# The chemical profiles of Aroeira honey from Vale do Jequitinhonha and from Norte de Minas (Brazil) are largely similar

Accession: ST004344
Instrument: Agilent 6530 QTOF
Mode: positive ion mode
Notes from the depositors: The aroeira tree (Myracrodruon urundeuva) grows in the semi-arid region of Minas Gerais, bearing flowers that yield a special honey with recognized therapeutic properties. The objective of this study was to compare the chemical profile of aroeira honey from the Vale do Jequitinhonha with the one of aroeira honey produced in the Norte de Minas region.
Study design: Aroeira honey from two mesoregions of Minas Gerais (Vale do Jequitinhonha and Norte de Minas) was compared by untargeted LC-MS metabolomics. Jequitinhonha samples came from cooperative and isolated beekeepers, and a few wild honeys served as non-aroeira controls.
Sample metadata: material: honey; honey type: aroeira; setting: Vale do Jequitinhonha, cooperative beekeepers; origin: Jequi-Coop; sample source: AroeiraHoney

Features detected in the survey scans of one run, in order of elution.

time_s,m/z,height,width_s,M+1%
126,181.905,2.3e3,4,-
126,102.977,2.0e3,5,-
126,103.944,1.4e3,5,-
126,168.894,1.3e3,4,-
126,141.003,1.3e3,16,-
126,192.935,1.3e3,6,-
126,154.908,1.1e3,6,-
127,104.941,1.4e3,6,-
127,194.931,1.2e3,5,-
127,172.873,2.1e3,5,-
127,110.976,1.5e3,9,-
127,174.871,1.1e3,4,-
127,218.933,1.0e3,11,-
128,109.943,2.0e3,3,-
128,315.159,1.5e3,5,-
128,125.927,1.3e3,6,-
128,347.134,1.2e3,4,-
128,122.096,2.5e3,3,-
128,134.894,1.4e3,7,-
129,279.158,2.1e3,6,-
129,271.263,1.3e3,6,-
129,129.054,1.2e3,6,-
129,120.909,1.0e3,5,-
129,233.137,9.8e2,3,-
129,232.134,3.1e3,67,-
129,353.303,1.3e3,20,28
129,113.060,1.2e3,7,-
129,392.289,1.2e3,4,-
129,105.035,1.0e3,7,-
130,140.957,2.1e3,5,-
130,250.086,1.4e3,19,-
130,134.942,1.1e3,8,-
130,138.964,2.8e3,5,-
130,381.145,2.8e3,6,22
130,118.086,2.1e3,6,-
130,179.069,1.6e3,7,-
131,203.053,2.0e3,5,-
131,127.038,1.6e3,4,-
131,152.903,1.5e3,6,-
131,112.955,1.0e3,5,-
132,122.969,1.6e3,4,-
132,274.141,2.8e3,5,-
132,238.118,1.6e3,4,-
132,309.165,1.2e3,7,-
132,256.129,1.0e3,5,-
133,399.189,2.8e3,4,-
133,565.353,1.1e3,3,-
133,579.365,1.0e3,6,-
134,190.912,2.9e3,2,-
134,320.868,2.1e3,4,-
134,258.899,1.5e3,2,-
134,400.167,1.4e3,5,-
135,212.851,3.9e3,4,-
135,266.844,3.3e3,3,-
135,292.846,3.3e3,2,-
135,124.923,3.2e3,2,-
135,336.845,3.2e3,3,-
135,282.817,2.7e3,3,-
135,442.798,1.6e3,2,-
135,272.978,1.5e3,3,-
135,432.768,1.1e3,2,-
135,426.824,1.1e3,3,-
135,516.732,1.1e3,2,-
135,280.820,3.8e3,2,-
135,116.892,1.7e3,3,-
135,369.277,1.3e3,5,32
135,326.816,1.2e3,3,-
135,214.849,9.7e2,3,-
136,457.271,2.6e3,7,-
136,409.272,3.7e3,6,34
136,231.989,1.3e3,2,-
137,144.066,3.4e3,5,-
137,394.042,1.3e3,4,-
137,260.054,1.1e3,2,-
137,202.069,4.3e3,3,-
137,315.058,1.4e3,2,-
137,378.068,1.1e3,4,-
137,274.142,1.0e3,4,-
138,356.086,4.1e3,3,21
138,246.096,1.9e3,3,-
138,244.941,1.4e3,10,-
138,164.090,1.3e3,5,-
138,228.089,1.2e3,3,-
138,426.093,9.6e2,3,-
138,340.112,3.4e3,5,20
138,224.113,3.4e3,4,-
138,168.076,2.2e3,7,-
138,349.160,1.9e3,5,-
138,393.298,1.2e3,7,-
138,345.145,1.1e3,7,-
139,413.267,3.5e3,8,-
139,239.121,3.3e3,8,-
139,320.139,2.3e3,4,-
139,266.124,2.0e3,3,-
139,170.082,1.9e3,4,-
139,264.101,1.6e3,5,-
139,356.157,1.4e3,5,-
139,194.094,1.2e3,4,-
139,106.972,1.1e3,5,-
139,198.933,1.1e3,5,-
139,141.002,9.8e2,8,-
139,142.906,9.7e2,6,-
139,118.920,3.4e3,6,-
139,294.119,3.1e3,4,-
139,386.165,2.5e3,4,-
139,138.964,2.2e3,7,-
139,254.113,2.2e3,6,-
139,302.142,2.2e3,3,-
139,526.172,2.1e3,8,-
139,104.009,1.3e3,7,-
140,220.110,3.4e3,4,-
140,272.124,2.1e3,4,-
140,120.953,1.9e3,6,-
140,391.286,1.7e3,8,34
140,116.071,1.4e3,13,-
140,309.135,1.4e3,2,-
140,337.173,1.2e3,9,-
140,133.927,1.2e3,5,-
140,329.173,1.1e3,4,-
140,152.981,1.1e3,6,-
140,152.906,1.0e3,7,-
140,131.930,2.7e3,6,-
140,146.081,2.5e3,7,-
140,140.958,1.5e3,4,-
140,122.059,1.4e3,7,-
140,100.955,9.9e2,6,-
141,125.035,1.8e3,5,-
141,100.933,1.6e3,8,-
141,152.072,1.4e3,6,-
141,113.964,1.3e3,8,-
141,161.062,1.1e3,5,-
141,223.066,9.6e2,7,-
141,134.894,1.1e3,6,-
141,105.033,1.0e3,5,-
142,122.097,2.2e3,7,-
142,279.159,1.4e3,6,-
142,166.961,1.3e3,6,-
142,303.152,1.1e3,4,-
142,353.307,9.8e2,5,-
142,302.138,2.2e3,3,-
142,118.087,1.9e3,9,-
142,301.017,1.8e3,4,-
142,230.104,1.5e3,4,-
142,249.045,1.4e3,3,-
142,124.088,1.2e3,7,-
143,274.090,3.1e3,5,-
143,462.171,2.5e3,12,-
143,368.154,2.1e3,8,-
143,154.133,2.1e3,3,-
143,314.134,2.0e3,3,-
143,404.096,1.8e3,6,-
143,130.992,1.7e3,2,-
143,280.999,1.6e3,3,-
143,524.138,1.6e3,3,-
143,458.186,3.9e3,4,-
143,114.055,3.5e3,5,-
143,437.055,3.2e3,3,-
143,497.057,3.1e3,4,-
143,202.072,3.0e3,5,-
143,316.994,2.7e3,5,-
143,279.040,2.6e3,3,-
143,488.197,2.5e3,5,-
143,272.966,2.5e3,5,-
143,252.142,2.5e3,4,-
143,218.103,2.4e3,8,-
143,236.110,2.4e3,7,-
143,111.055,2.1e3,7,-
143,398.164,2.1e3,4,-
143,169.009,1.7e3,6,-
143,126.970,1.6e3,3,-
143,338.147,1.6e3,3,-
143,427.193,1.6e3,3,-
143,198.122,1.5e3,3,-
143,272.119,1.4e3,3,-
143,442.192,1.4e3,3,-
143,138.055,1.3e3,4,-
143,380.153,1.3e3,8,-
143,289.107,1.1e3,6,-
144,187.019,4.2e3,3,-
144,216.980,4.0e3,7,-
144,325.071,4.0e3,3,-
144,174.076,3.9e3,4,-
144,451.030,3.5e3,5,-
144,307.062,3.4e3,4,-
144,202.107,3.0e3,2,-
144,290.083,2.8e3,2,-
144,229.029,2.7e3,4,-
144,428.178,2.5e3,4,-
144,388.122,2.4e3,3,-
144,332.967,2.2e3,2,-
144,261.112,1.8e3,5,-
144,410.165,1.7e3,6,-
144,140.023,1.7e3,7,-
144,330.117,1.7e3,2,-
144,426.163,1.7e3,6,-
144,412.180,1.6e3,4,-
144,129.014,1.4e3,3,-
144,154.087,1.3e3,2,-
144,456.170,1.1e3,6,-
144,448.144,9.8e2,3,-
